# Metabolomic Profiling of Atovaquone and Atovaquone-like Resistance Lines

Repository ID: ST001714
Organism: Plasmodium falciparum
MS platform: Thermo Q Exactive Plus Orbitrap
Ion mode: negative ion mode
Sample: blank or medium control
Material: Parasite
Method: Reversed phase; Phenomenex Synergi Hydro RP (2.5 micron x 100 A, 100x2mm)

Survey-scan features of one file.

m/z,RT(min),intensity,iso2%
323.096,1.37,2.4e6,-
281.105,1.39,5.5e5,-
195.087,1.51,9.5e6,1
163.061,1.53,1.2e7,1
223.082,1.54,1.3e7,1
209.067,1.54,9.0e5,2
199.038,1.55,6.5e5,32
165.077,1.74,4.9e6,1
225.098,1.75,5.6e6,1
158.939,2.60,1.7e6,-
239.033,3.02,3.4e6,-
254.116,3.28,2.2e6,1
213.054,3.52,1.2e6,33
254.116,3.57,9.5e5,-
207.968,4.27,5.5e5,-
87.045,4.31,8.7e6,-
116.929,4.31,7.2e6,-
96.970,4.31,8.0e5,-
117.929,4.47,8.4e5,-
297.070,4.47,4.2e5,-
137.041,4.48,1.2e7,1
219.044,4.48,1.1e6,1
249.978,5.59,1.5e6,-
87.045,6.04,7.5e6,-
232.975,6.41,9.3e5,-
281.124,6.99,5.9e5,-
291.989,7.11,7.7e5,-
245.043,7.17,1.2e6,2
158.119,7.18,7.3e5,-
263.994,7.18,6.6e5,-
304.230,7.22,1.0e6,-
172.098,7.23,4.9e5,-
285.255,7.32,4.4e5,-
172.134,7.37,5.7e5,-
289.213,7.38,2.1e6,-
265.169,7.38,5.1e5,29
160.935,7.40,6.7e5,-
174.113,7.40,4.3e5,-
310.202,7.45,1.9e6,-
275.198,7.46,7.4e5,-
345.276,7.47,1.8e6,2
331.260,7.47,8.6e5,-
296.187,7.47,5.0e5,-
129.015,7.47,4.6e5,-
280.239,7.47,4.5e5,-
109.008,7.47,4.5e5,93
131.010,7.47,4.2e5,-
273.218,7.47,4.2e5,-
85.008,7.48,4.9e5,-
117.036,7.50,4.4e5,-
96.970,7.54,2.6e6,-
178.973,7.54,8.0e5,-
321.231,7.57,1.6e6,-
155.011,7.57,8.6e5,-
134.895,7.61,7.1e5,-
192.958,7.61,5.4e5,34
197.808,7.61,5.0e5,-
92.928,7.61,5.0e5,-
116.972,7.62,1.3e6,-
323.228,7.63,5.0e5,-
118.969,7.63,4.7e5,-
211.074,7.63,4.3e5,-
160.999,7.64,8.5e5,35
171.027,7.74,3.6e6,-
157.012,7.74,7.4e5,-
215.054,7.74,5.7e5,-
89.024,7.75,9.0e6,1
253.030,7.75,4.9e5,-
201.038,7.75,4.2e5,-
119.035,7.78,2.3e6,-
159.103,7.80,1.0e6,-
121.029,7.81,1.9e6,-
261.029,7.81,5.7e5,-
149.043,7.81,4.9e5,-
199.038,7.86,6.8e7,1
325.067,7.86,5.0e5,-
363.044,7.86,4.5e5,-
103.040,7.87,1.0e7,-
281.041,7.87,4.2e6,2
227.030,7.87,8.9e5,-
298.963,7.87,6.7e5,-
399.083,7.87,6.4e5,-
267.025,7.87,6.2e5,-
256.996,7.87,5.0e5,-
128.035,7.92,1.6e6,-
142.020,8.02,1.5e6,-
160.935,8.02,6.3e5,-
209.004,8.03,9.2e5,-
305.023,8.03,6.4e5,-
267.046,8.04,6.1e5,-
127.001,8.09,4.4e6,-
155.002,8.09,1.1e6,-
141.017,8.19,3.4e7,-
185.043,8.19,4.4e6,-
223.020,8.19,3.0e6,-
194.095,8.41,7.8e5,-
143.991,8.80,2.5e6,1
146.966,8.80,2.3e6,-
188.018,8.80,1.1e6,-
219.977,8.80,5.1e5,-
